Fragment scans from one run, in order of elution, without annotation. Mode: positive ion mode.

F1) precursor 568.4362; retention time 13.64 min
peak_mz: 338.260, 211.147, 209.132, 199.148, 197.132, 195.117, 185.131, 183.115, 175.147, 173.130, 171.115, 169.101, 159.116, 158.106, 157.100, 147.116, 145.100, 143.085, 133.099, 131.084, 119.084, 105.068
Intensity: 287, 552, 656, 267, 574, 343, 689, 409, 299, 434, 467, 365, 539, 283, 700, 349, 999, 468, 465, 299, 563, 284

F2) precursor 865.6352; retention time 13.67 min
peak_mz: 865.623, 400.174, 190.906
Intensity: 999, 51, 51

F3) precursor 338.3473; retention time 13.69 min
peak_mz: 321.315, 303.305, 296.330, 177.164, 163.147, 153.128, 149.132, 139.110, 135.115, 125.096, 123.117, 121.100, 114.090, 111.115, 111.079, 109.099, 107.085, 100.074, 97.100, 97.064, 95.085, 93.069
Intensity: 340, 392, 417, 261, 252, 266, 727, 407, 999, 524, 254, 975, 544, 410, 624, 493, 901, 575, 706, 498, 593, 463

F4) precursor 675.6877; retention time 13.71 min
peak_mz: 339.344, 338.341, 322.318, 321.314, 304.309, 303.304, 254.247, 240.233, 184.073, 170.155, 163.148, 156.141, 149.132, 142.122, 139.110, 135.115, 128.106, 121.101, 114.089, 111.116, 109.101, 97.099
Intensity: 248, 999, 91, 262, 57, 215, 53, 47, 370, 60, 63, 63, 90, 53, 63, 66, 47, 80, 49, 101, 60, 74

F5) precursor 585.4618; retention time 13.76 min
peak_mz: 568.441, 567.443, 493.403, 335.259, 309.243, 307.225, 261.222, 233.191, 215.180, 187.149, 175.147, 173.132, 161.132, 159.117, 149.132, 147.117, 145.100, 135.116, 133.100, 121.100, 109.100, 95.085
Intensity: 487, 624, 534, 827, 489, 999, 631, 507, 510, 552, 509, 936, 581, 826, 525, 651, 631, 841, 640, 621, 522, 512

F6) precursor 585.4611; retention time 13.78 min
peak_mz: 567.440, 493.403, 335.258, 307.227, 261.221, 215.179, 187.148, 175.147, 173.132, 161.132, 159.117, 149.131, 147.116, 145.101, 135.116, 133.101, 131.084, 121.100, 119.085, 109.099, 107.084, 95.084
Intensity: 856, 507, 926, 955, 634, 628, 607, 455, 730, 680, 783, 629, 999, 606, 822, 883, 551, 614, 487, 647, 599, 482

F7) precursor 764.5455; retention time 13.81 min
peak_mz: 653.469, 585.448, 568.444, 567.444, 519.288, 491.264, 336.259, 335.259, 309.238, 308.229, 307.226, 262.225, 261.222, 243.213, 233.192, 215.182, 159.115, 149.128, 145.097, 135.114, 133.102, 121.100
Intensity: 95, 82, 79, 203, 74, 131, 143, 952, 68, 264, 999, 64, 141, 66, 73, 154, 85, 77, 65, 121, 80, 124

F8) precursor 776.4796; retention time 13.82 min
peak_mz: 773.506, 497.305, 470.282, 469.279, 382.163, 381.153, 336.261, 335.258, 335.157, 333.136, 313.077, 311.082, 307.227, 307.122, 305.122, 304.122, 225.041, 215.179, 184.072, 159.114, 135.118, 121.098
Intensity: 143, 163, 196, 406, 169, 155, 138, 292, 176, 127, 146, 229, 999, 154, 145, 148, 125, 134, 233, 120, 166, 165

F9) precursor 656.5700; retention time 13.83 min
peak_mz: 656.560, 639.534, 561.264, 338.188, 283.281, 282.277, 264.269, 205.159
Intensity: 999, 33, 42, 30, 52, 537, 58, 30

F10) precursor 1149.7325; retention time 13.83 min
peak_mz: 806.425, 805.421, 804.425, 803.414, 776.471, 775.460, 498.313, 497.311, 470.284, 469.278, 336.263, 335.257, 335.142, 333.128, 308.224, 307.224, 307.119, 285.061, 233.194, 215.176, 183.064, 121.100
Intensity: 106, 233, 168, 353, 91, 65, 78, 295, 197, 999, 97, 160, 90, 69, 129, 327, 65, 63, 65, 74, 70, 72

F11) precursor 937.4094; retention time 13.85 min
peak_mz: 935.563, 935.433, 934.196, 771.485, 770.486, 769.483, 658.378, 657.346, 519.298, 491.266, 391.261
Intensity: 869, 37, 45, 139, 447, 999, 40, 92, 86, 123, 37

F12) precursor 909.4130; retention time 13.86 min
peak_mz: 819.391, 771.489, 770.483, 769.486, 747.500, 660.370, 654.327, 653.320, 491.259, 117.084
Intensity: 92, 114, 508, 999, 112, 144, 180, 239, 177, 112

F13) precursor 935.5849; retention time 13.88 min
peak_mz: 933.189, 773.502, 771.504, 770.491, 769.483, 682.359, 681.344, 658.333, 657.356, 347.089, 311.262, 173.077
Intensity: 118, 154, 101, 514, 999, 249, 666, 89, 756, 157, 99, 93

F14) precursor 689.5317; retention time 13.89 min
peak_mz: 577.526, 576.510, 575.497, 313.273, 239.239, 194.982, 184.068, 183.030
Intensity: 219, 202, 999, 254, 204, 284, 194, 246

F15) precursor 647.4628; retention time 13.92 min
peak_mz: 645.492, 645.353, 645.285, 585.440, 519.404, 391.208, 336.200, 335.182
Intensity: 311, 58, 59, 59, 75, 645, 85, 999

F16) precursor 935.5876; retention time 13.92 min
peak_mz: 774.532, 771.466, 770.494, 770.442, 769.484, 681.349, 657.354, 491.259, 473.074, 365.113, 217.042
Intensity: 87, 68, 122, 84, 999, 68, 152, 164, 68, 68, 82

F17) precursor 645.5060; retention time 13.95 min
peak_mz: 519.426, 518.374, 517.386, 336.184, 335.180, 277.178, 257.222, 209.037, 184.891, 125.132, 105.072
Intensity: 671, 340, 398, 646, 999, 497, 410, 398, 485, 323, 340

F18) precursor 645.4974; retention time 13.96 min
peak_mz: 645.490, 643.416, 520.406, 519.414, 335.192, 311.142, 205.082, 189.154, 137.059
Intensity: 999, 37, 52, 34, 52, 37, 34, 35, 33

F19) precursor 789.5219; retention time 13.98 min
peak_mz: 787.558, 619.490, 540.458, 533.264, 505.281, 504.288, 497.300, 486.266, 351.124, 243.068, 185.143, 185.077, 184.073, 148.008
Intensity: 64, 75, 65, 110, 85, 51, 60, 75, 55, 48, 46, 218, 999, 119

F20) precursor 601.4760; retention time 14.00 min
peak_mz: 342.775, 309.126, 145.097, 123.117
Intensity: 661, 684, 999, 709

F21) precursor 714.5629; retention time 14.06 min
peak_mz: 535.504, 534.483, 518.501, 517.490, 516.485, 504.477, 280.261, 272.257, 263.256, 262.252, 250.255, 245.226, 107.085, 94.065
Intensity: 38, 71, 33, 55, 106, 37, 115, 33, 230, 999, 126, 46, 55, 39

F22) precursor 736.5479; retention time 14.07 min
peak_mz: 628.472, 627.463, 627.389, 623.429, 556.466, 554.518, 393.171, 342.278, 335.250, 327.164, 313.275, 304.262
Intensity: 427, 999, 489, 623, 814, 422, 551, 494, 685, 433, 443, 953

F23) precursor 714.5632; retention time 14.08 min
peak_mz: 535.491, 534.485, 518.490, 517.481, 516.476, 504.477, 280.263, 272.258, 263.255, 262.252, 250.252, 245.228, 233.226
Intensity: 35, 75, 39, 44, 129, 41, 128, 49, 191, 999, 101, 39, 43

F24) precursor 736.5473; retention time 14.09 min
peak_mz: 627.447, 625.448, 624.433, 574.474, 556.472, 482.311, 320.242, 264.267
Intensity: 948, 539, 511, 999, 760, 853, 901, 525

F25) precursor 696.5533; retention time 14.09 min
peak_mz: 624.034, 622.026, 522.521, 518.484, 517.493, 516.474, 442.313, 280.262, 272.262, 264.264, 263.258, 263.215, 262.253, 250.256, 245.224, 233.222
Intensity: 38, 80, 86, 91, 34, 90, 37, 108, 45, 33, 236, 30, 999, 137, 33, 35

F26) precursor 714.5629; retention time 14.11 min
peak_mz: 535.490, 534.488, 518.490, 517.481, 516.477, 504.479, 280.264, 272.258, 263.256, 262.253, 250.253, 245.226, 233.226
Intensity: 36, 89, 44, 54, 142, 35, 116, 53, 194, 999, 108, 35, 35

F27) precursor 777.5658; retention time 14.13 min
peak_mz: 759.553, 616.495, 615.497, 598.480, 597.498, 371.256, 338.277, 337.275, 336.261, 335.256, 329.248, 317.242, 303.233, 261.226, 259.205, 243.218, 177.167, 161.133, 159.115, 135.118, 123.117, 109.100
Intensity: 101, 154, 318, 129, 272, 135, 101, 929, 202, 999, 103, 112, 108, 279, 157, 114, 104, 146, 119, 106, 123, 281

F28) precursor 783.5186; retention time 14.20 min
peak_mz: 519.297, 505.269, 185.075, 184.072
Intensity: 37, 64, 51, 999

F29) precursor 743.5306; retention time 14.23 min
peak_mz: 608.417, 535.487, 534.491, 518.495, 517.462, 516.480, 416.215, 415.209, 414.213, 396.233, 392.208, 372.210, 357.195, 355.206, 354.197, 280.264, 273.267, 272.258, 263.254, 262.252, 250.256, 184.072
Intensity: 59, 61, 85, 67, 47, 127, 110, 95, 110, 51, 47, 49, 68, 59, 48, 99, 47, 71, 186, 999, 60, 192

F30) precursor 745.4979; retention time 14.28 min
peak_mz: 618.461, 617.445, 575.502, 550.511, 496.300, 495.288, 493.278, 492.274, 491.255, 426.215, 416.177, 414.201, 306.325, 280.260, 262.252, 245.226, 244.074, 185.077, 184.073, 127.036, 119.081, 81.069
Intensity: 177, 270, 131, 239, 147, 511, 119, 164, 555, 109, 121, 170, 145, 135, 292, 168, 111, 149, 999, 113, 201, 119

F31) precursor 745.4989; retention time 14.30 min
peak_mz: 568.526, 550.524, 497.293, 496.300, 495.293, 493.267, 492.268, 491.262, 469.273, 308.228, 307.228, 262.255, 243.086, 233.186, 219.207, 203.053, 185.043, 184.072, 135.114, 127.038, 121.099
Intensity: 31, 76, 35, 117, 436, 36, 243, 999, 68, 31, 166, 34, 44, 44, 39, 35, 57, 229, 49, 34, 31

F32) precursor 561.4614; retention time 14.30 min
peak_mz: 559.395, 543.441, 469.399, 311.260, 307.226, 303.154, 247.129, 233.189, 215.180, 201.161, 191.181, 173.131, 163.147, 159.123, 149.133, 147.114, 145.101, 135.115, 121.102, 109.101, 107.085, 95.084
Intensity: 999, 176, 147, 535, 350, 288, 257, 299, 213, 92, 123, 124, 130, 92, 106, 118, 121, 236, 184, 149, 110, 135

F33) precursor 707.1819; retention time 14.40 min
peak_mz: 598.488, 597.490, 596.485, 595.472, 534.515, 375.098, 373.075, 361.041, 358.059, 357.066, 357.034, 341.014, 261.225, 225.035, 223.064, 195.005, 187.031, 184.073, 169.051, 161.126, 134.983, 81.071
Intensity: 159, 354, 123, 241, 130, 84, 83, 147, 94, 151, 98, 155, 205, 86, 111, 100, 102, 999, 100, 110, 104, 120

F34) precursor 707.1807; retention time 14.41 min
peak_mz: 597.486, 595.468, 575.505, 431.084, 361.027, 360.029, 359.066, 359.023, 358.070, 357.068, 356.066, 355.071, 301.058, 300.056, 299.076, 287.003, 285.014, 225.050, 224.061, 223.065, 184.073, 149.131
Intensity: 428, 334, 245, 179, 416, 337, 308, 271, 341, 999, 276, 598, 244, 254, 398, 300, 227, 297, 204, 384, 831, 169

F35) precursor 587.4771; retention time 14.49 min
peak_mz: 587.471, 569.455, 513.432, 495.422, 337.273, 335.261, 309.244, 261.223, 233.191, 187.149, 175.149, 161.130, 159.117, 149.132, 147.117, 135.116, 133.101, 123.116, 121.100, 119.084, 109.100, 95.085
Intensity: 999, 334, 143, 194, 136, 323, 358, 310, 142, 131, 183, 143, 180, 149, 140, 224, 179, 148, 220, 128, 177, 230

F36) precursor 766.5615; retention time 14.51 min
peak_mz: 570.461, 569.460, 493.275, 491.265, 338.274, 337.275, 335.258, 313.276, 311.256, 310.246, 309.242, 307.227, 261.227, 215.181, 191.185, 173.133, 161.128, 151.149, 149.133, 135.116, 123.115, 95.085
Intensity: 78, 183, 166, 121, 76, 267, 693, 86, 77, 207, 999, 229, 106, 107, 103, 86, 81, 77, 80, 92, 73, 85

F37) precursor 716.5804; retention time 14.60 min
peak_mz: 555.517, 554.512, 537.506, 537.425, 536.501, 518.496, 507.418, 283.281, 282.280, 280.262, 277.222, 272.257, 264.268, 262.253, 247.242, 184.073, 169.028, 147.115, 135.113, 121.100, 115.074, 107.091
Intensity: 89, 171, 410, 56, 999, 70, 60, 98, 289, 53, 84, 139, 210, 104, 53, 233, 90, 67, 66, 76, 70, 76

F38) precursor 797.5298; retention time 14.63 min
peak_mz: 521.300, 520.297, 519.293, 497.309, 336.258, 335.254, 243.084
Intensity: 80, 333, 999, 72, 32, 52, 40

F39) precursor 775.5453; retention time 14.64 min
peak_mz: 772.501, 757.516, 614.488, 613.483, 387.254, 337.269, 336.260, 335.257, 303.233, 261.221, 259.207, 243.206, 187.148, 173.132, 161.133, 159.116, 147.114, 145.101, 135.115, 133.099, 107.085, 95.083
Intensity: 72, 72, 137, 149, 123, 101, 206, 999, 80, 247, 108, 73, 65, 78, 82, 66, 64, 110, 105, 63, 69, 70

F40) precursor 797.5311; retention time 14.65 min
peak_mz: 521.303, 520.295, 519.293, 497.308, 335.258, 243.085
Intensity: 52, 282, 999, 46, 75, 33

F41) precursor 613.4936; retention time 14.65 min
peak_mz: 596.480, 595.470, 337.274, 335.257, 333.244, 261.221, 259.207, 187.147, 175.147, 173.132, 163.147, 161.131, 159.116, 149.132, 147.116, 145.100, 135.116, 133.100, 131.084, 123.116, 121.100, 109.099
Intensity: 215, 410, 368, 999, 253, 637, 376, 206, 214, 318, 204, 279, 287, 225, 351, 300, 291, 315, 205, 213, 287, 225

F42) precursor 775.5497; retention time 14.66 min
peak_mz: 614.486, 613.480, 595.473, 405.263, 369.241, 337.270, 336.260, 335.258, 333.242, 303.232, 277.217, 262.225, 261.219, 259.205, 187.149, 173.132, 163.147, 161.132, 149.131, 147.117, 135.116, 121.100
Intensity: 88, 166, 64, 57, 87, 85, 230, 999, 70, 70, 61, 56, 303, 83, 61, 87, 87, 78, 64, 122, 59, 74

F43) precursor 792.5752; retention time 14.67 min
peak_mz: 613.482, 595.467, 519.296, 337.271, 336.260, 335.258, 262.226, 261.220, 259.209, 175.148, 173.132, 163.145, 159.116, 149.132, 147.117, 135.118, 121.102, 109.100
Intensity: 36, 89, 125, 71, 182, 999, 66, 159, 34, 34, 45, 53, 48, 49, 32, 41, 36, 44

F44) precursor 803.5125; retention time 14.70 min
peak_mz: 801.527, 800.518, 799.524, 571.243, 522.315, 521.304, 520.292, 498.300, 497.309, 409.194, 339.105, 337.150, 336.264, 335.258, 335.149, 333.148, 261.218, 215.019, 184.073, 121.103, 119.083, 95.084
Intensity: 238, 999, 476, 108, 100, 197, 122, 100, 144, 120, 89, 132, 126, 478, 222, 140, 170, 114, 511, 107, 98, 111

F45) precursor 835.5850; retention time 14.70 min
peak_mz: 613.477, 595.477, 338.279, 337.282, 336.258, 335.257, 331.185, 329.160, 327.264, 261.224, 243.207, 241.196, 184.075, 175.145, 173.128, 163.146, 151.151, 149.130, 145.103, 137.131, 135.115, 119.081
Intensity: 145, 95, 62, 94, 275, 999, 63, 110, 70, 249, 74, 89, 193, 93, 73, 66, 74, 84, 68, 73, 60, 79

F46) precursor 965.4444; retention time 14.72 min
peak_mz: 800.536, 799.525, 798.524, 797.518, 797.423, 520.296, 519.292
Intensity: 31, 80, 416, 999, 51, 37, 121

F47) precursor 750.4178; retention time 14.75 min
peak_mz: 712.383, 711.382, 710.390, 709.380, 627.458, 618.453, 617.461, 453.245, 449.202, 342.279, 313.274, 261.218, 184.071, 148.997
Intensity: 135, 548, 397, 999, 78, 61, 82, 32, 38, 108, 145, 60, 70, 48

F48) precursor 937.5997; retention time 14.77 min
peak_mz: 937.586, 798.513, 797.516, 797.463, 775.531, 682.347, 681.354, 660.359, 659.360, 659.293, 519.299, 497.300, 347.094, 313.272
Intensity: 999, 18, 36, 9, 16, 18, 31, 30, 96, 10, 5, 7, 11, 15

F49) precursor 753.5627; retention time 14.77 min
peak_mz: 713.387, 712.393, 711.387, 710.385, 709.386, 627.466, 573.478, 342.280, 335.262, 314.281, 313.275, 313.205, 262.228, 261.223, 243.208, 239.237, 187.149, 183.041, 163.150, 149.133, 135.116, 107.085
Intensity: 106, 335, 440, 465, 393, 132, 99, 132, 472, 204, 999, 75, 65, 400, 124, 104, 69, 67, 100, 91, 68, 82

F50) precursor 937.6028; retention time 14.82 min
peak_mz: 776.541, 775.529, 683.351, 682.346, 681.344, 660.365, 659.362, 347.094, 335.259, 313.275
Intensity: 68, 208, 65, 265, 999, 199, 526, 85, 66, 67

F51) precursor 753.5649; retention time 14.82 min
peak_mz: 712.384, 711.376, 710.386, 709.379, 574.491, 573.482, 387.253, 336.260, 335.258, 317.247, 314.276, 313.272, 262.224, 261.221, 257.251, 243.208, 239.233, 173.133, 161.131, 149.133, 121.101, 95.083
Intensity: 63, 141, 111, 104, 52, 137, 54, 138, 634, 52, 183, 999, 61, 367, 62, 59, 62, 52, 62, 61, 53, 60

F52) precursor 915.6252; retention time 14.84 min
peak_mz: 574.486, 573.484, 497.308, 406.271, 405.262, 369.248, 336.258, 335.256, 335.211, 315.286, 314.278, 313.273, 289.224, 262.224, 261.221, 243.208, 239.239, 173.135, 163.145, 163.064, 127.036, 121.102
Intensity: 160, 285, 108, 65, 58, 56, 323, 588, 49, 52, 103, 999, 68, 106, 436, 59, 114, 77, 82, 66, 58, 73

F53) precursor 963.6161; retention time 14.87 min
peak_mz: 801.573, 685.355, 684.378, 683.358, 521.325, 365.109, 347.095, 337.281, 190.899
Intensity: 229, 182, 476, 999, 135, 266, 142, 302, 159

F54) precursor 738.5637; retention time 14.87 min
peak_mz: 627.443, 626.446, 625.439, 336.272, 335.262, 291.203, 275.168, 149.129
Intensity: 269, 421, 999, 263, 269, 263, 257, 260

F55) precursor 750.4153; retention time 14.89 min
peak_mz: 712.385, 711.382, 710.381, 709.380, 693.347, 342.276, 313.273
Intensity: 178, 466, 450, 999, 35, 42, 59

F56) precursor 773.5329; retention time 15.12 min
peak_mz: 659.479, 613.445, 520.299, 519.293, 519.247, 496.298, 495.296, 313.276, 311.262, 295.194, 284.819, 277.182, 189.079, 184.075
Intensity: 113, 236, 231, 506, 115, 258, 999, 138, 117, 132, 113, 228, 120, 248

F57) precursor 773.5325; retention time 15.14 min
peak_mz: 613.455, 521.309, 520.302, 519.296, 497.304, 496.294, 495.293, 493.280, 335.260, 312.264, 311.255, 277.178, 243.071, 213.164, 203.056, 191.907, 184.070, 183.062, 149.129, 131.087, 99.080, 85.028
Intensity: 106, 126, 286, 999, 119, 299, 972, 182, 156, 105, 195, 251, 90, 87, 81, 88, 200, 100, 115, 120, 94, 101

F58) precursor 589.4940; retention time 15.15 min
peak_mz: 587.548, 571.477, 515.443, 497.429, 336.266, 335.259, 312.264, 311.258, 279.199, 262.223, 261.223, 219.210, 187.152, 177.162, 173.132, 163.150, 147.118, 135.116, 123.113, 121.101, 107.086, 95.085
Intensity: 999, 245, 75, 89, 136, 457, 185, 674, 74, 74, 357, 152, 80, 110, 154, 88, 74, 177, 108, 280, 121, 100

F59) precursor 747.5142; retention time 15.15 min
peak_mz: 747.503, 710.381, 709.382, 709.302, 693.353, 633.459, 619.459, 575.513, 571.465, 498.311, 497.306, 493.274, 492.270, 491.259, 491.204, 309.237, 307.206, 243.087, 133.083, 123.111, 91.056, 85.027
Intensity: 999, 74, 339, 14, 19, 27, 20, 21, 16, 30, 125, 23, 35, 256, 18, 16, 19, 16, 14, 16, 19, 14

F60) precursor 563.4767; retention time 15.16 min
peak_mz: 327.335, 314.279, 313.270, 311.316, 310.311, 309.329, 307.228, 299.306, 283.281, 282.279, 282.233, 281.300, 233.190, 215.178, 149.135, 135.116, 95.086
Intensity: 189, 52, 135, 76, 911, 119, 139, 153, 102, 999, 39, 127, 87, 96, 31, 37, 30

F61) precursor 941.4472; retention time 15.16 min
peak_mz: 776.538, 775.519, 774.515, 773.515, 519.295, 495.289, 115.063
Intensity: 32, 113, 492, 999, 71, 123, 33

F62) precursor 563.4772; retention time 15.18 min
peak_mz: 327.337, 314.277, 313.274, 311.312, 310.310, 309.327, 308.230, 307.227, 299.306, 282.279, 281.296, 233.190, 215.179, 205.194, 159.117, 149.133, 135.116, 133.099, 131.085, 121.099, 107.082, 95.084
Intensity: 144, 223, 934, 147, 989, 136, 98, 596, 162, 999, 113, 416, 506, 95, 128, 199, 257, 137, 119, 127, 101, 105

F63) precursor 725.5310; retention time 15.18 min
peak_mz: 597.484, 546.462, 545.453, 314.283, 313.273, 308.233, 307.226, 273.190, 239.235, 234.194, 233.191, 216.186, 215.180, 205.193, 184.073, 155.114, 149.130, 135.116, 131.083, 121.098, 119.086, 95.084
Intensity: 62, 59, 119, 148, 999, 102, 762, 73, 88, 164, 283, 105, 491, 91, 97, 54, 104, 96, 82, 104, 80, 91

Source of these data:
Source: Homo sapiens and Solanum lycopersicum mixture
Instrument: maXis
Preparation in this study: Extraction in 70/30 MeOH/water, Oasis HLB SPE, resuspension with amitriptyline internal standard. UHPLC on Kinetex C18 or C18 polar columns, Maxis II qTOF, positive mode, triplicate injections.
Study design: Benchmark dataset of defined mixtures of four extracts (NIST human serum, two human fecal samples, tomato seedling) at different ratios, run in triplicate. Three chromatographic conditions were run on a qTOF to test ordination methods.
Run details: extract: 70/30 methanol/water, SPE Oasis HLB; serum percent: 50; material: mixture of human serum (NIST SRM 1950), human fecal extracts and tomato seedling extract
Title: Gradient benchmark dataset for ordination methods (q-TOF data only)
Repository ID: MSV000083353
